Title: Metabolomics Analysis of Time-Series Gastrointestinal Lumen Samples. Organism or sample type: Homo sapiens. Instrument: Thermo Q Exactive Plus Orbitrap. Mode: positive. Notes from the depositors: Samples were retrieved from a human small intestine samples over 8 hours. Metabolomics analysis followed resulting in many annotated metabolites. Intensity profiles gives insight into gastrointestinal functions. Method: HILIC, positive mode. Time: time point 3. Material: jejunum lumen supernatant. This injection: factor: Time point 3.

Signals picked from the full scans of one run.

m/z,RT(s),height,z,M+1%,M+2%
115.1233,443,1.8e6,1,8,-
62.0604,443,1.3e6,-,-,-
396.2141,443,8.1e5,1,20,-
237.1241,443,1.3e6,1,14,-
281.1504,444,2.0e6,1,16,-
75.1000,444,1.9e6,-,-,-
135.1019,444,4.7e5,-,-,-
303.1324,444,3.8e5,-,-,-
129.1217,444,2.2e6,1,5,-
74.0848,444,3.5e5,-,-,-
389.2405,444,3.1e5,-,-,-
403.2563,445,6.9e5,1,22,-
112.0953,445,3.9e5,-,-,-
129.1219,445,1.8e6,1,6,-
113.1076,446,2.7e6,-,-,-
75.1000,446,2.1e6,1,1,-
116.1073,446,9.9e5,-,-,-
508.2782,446,5.1e5,1,29,-
214.1454,446,4.7e5,-,-,-
96.0810,446,2.8e5,-,-,-
645.3837,446,2.5e5,-,-,-
102.1280,446,1.5e6,-,-,-
72.0810,446,8.5e5,-,-,-
74.1086,446,3.3e5,-,-,-
70.0653,448,5.9e5,-,-,-
366.2035,448,3.8e5,-,-,-
88.0760,449,2.3e6,-,-,-
72.0810,449,7.5e5,-,-,-
169.1704,449,3.8e5,-,-,-
116.1073,449,1.1e6,-,-,-
332.2189,449,2.3e5,-,-,-
217.1552,449,1.5e6,1,12,-
74.0943,449,4.1e5,-,-,-
88.0759,452,2.3e6,-,-,-
118.0654,452,1.8e6,-,-,-
160.0374,452,1.1e6,1,11,-
88.1123,452,7.9e5,-,-,-
194.0228,452,6.3e5,-,-,-
276.1350,452,3.6e5,-,-,-
104.0531,452,3.2e5,-,-,-
75.0936,452,2.4e5,-,-,-
133.0321,452,8.7e5,-,-,-
141.0741,452,2.6e5,-,-,-
112.1033,452,2.5e5,-,-,-
423.2249,452,2.3e5,-,-,-
214.1483,453,5.1e5,-,-,-
202.0732,453,4.2e5,-,-,-
214.0304,453,4.2e5,-,-,-
139.0524,453,3.2e5,-,-,-
157.1027,453,3.1e5,-,-,-
135.1019,454,4.8e5,-,-,-
70.0654,454,8.1e5,-,-,-
267.1348,454,3.3e5,-,-,-
446.2619,454,2.4e5,-,-,-
115.1233,455,1.8e6,-,-,-
237.1241,455,1.3e6,1,14,-
116.1073,455,1.1e6,-,-,-
70.0654,456,1.1e6,-,-,-
389.2404,456,5.5e5,1,21,-
214.0330,456,4.7e5,-,-,-
116.1073,457,1.1e6,-,-,-
114.0917,457,6.7e5,-,-,-
488.2518,457,2.8e5,1,32,-
102.1280,457,1.5e6,-,-,-
88.1123,457,7.5e5,-,-,-
214.0361,458,2.8e5,-,-,-
214.1508,458,3.0e5,-,-,-
70.0654,459,1.3e6,-,-,-
223.1084,459,1.0e6,1,14,-
357.1390,459,6.0e5,1,13,-
288.1925,459,2.9e5,-,-,-
503.2627,459,2.5e5,1,41,-
194.1182,461,2.1e6,1,13,-
359.2299,461,1.9e6,1,17,-
70.0654,461,1.6e6,-,-,-
203.0531,461,3.3e5,-,-,-
381.2118,461,3.2e5,-,-,-
118.0654,461,1.7e6,-,-,-
114.0917,461,7.6e5,-,-,-
419.2513,461,3.0e5,1,20,-
267.1348,461,2.6e5,-,-,-
117.1389,463,6.8e5,1,9,-
111.0921,463,2.3e6,-,-,-
75.1000,463,2.0e6,-,-,-
102.1280,463,1.4e6,-,-,-
223.1084,463,3.9e5,1,9,-
274.1771,463,3.4e5,-,-,-
156.1500,464,4.2e5,-,-,-
116.1073,464,1.4e6,-,-,-
115.1233,465,1.7e6,-,-,-
203.1396,466,1.2e6,-,-,-
88.1123,466,8.1e5,-,-,-
214.1486,466,4.2e5,-,-,-
70.0654,466,2.2e6,-,-,-
90.9769,466,8.8e5,-,-,-
226.0458,466,7.6e5,-,-,-
362.0210,467,3.3e5,-,-,-
215.1396,467,1.6e6,1,12,-
214.0363,467,2.5e5,-,-,-
80.1312,468,1.7e6,-,-,-
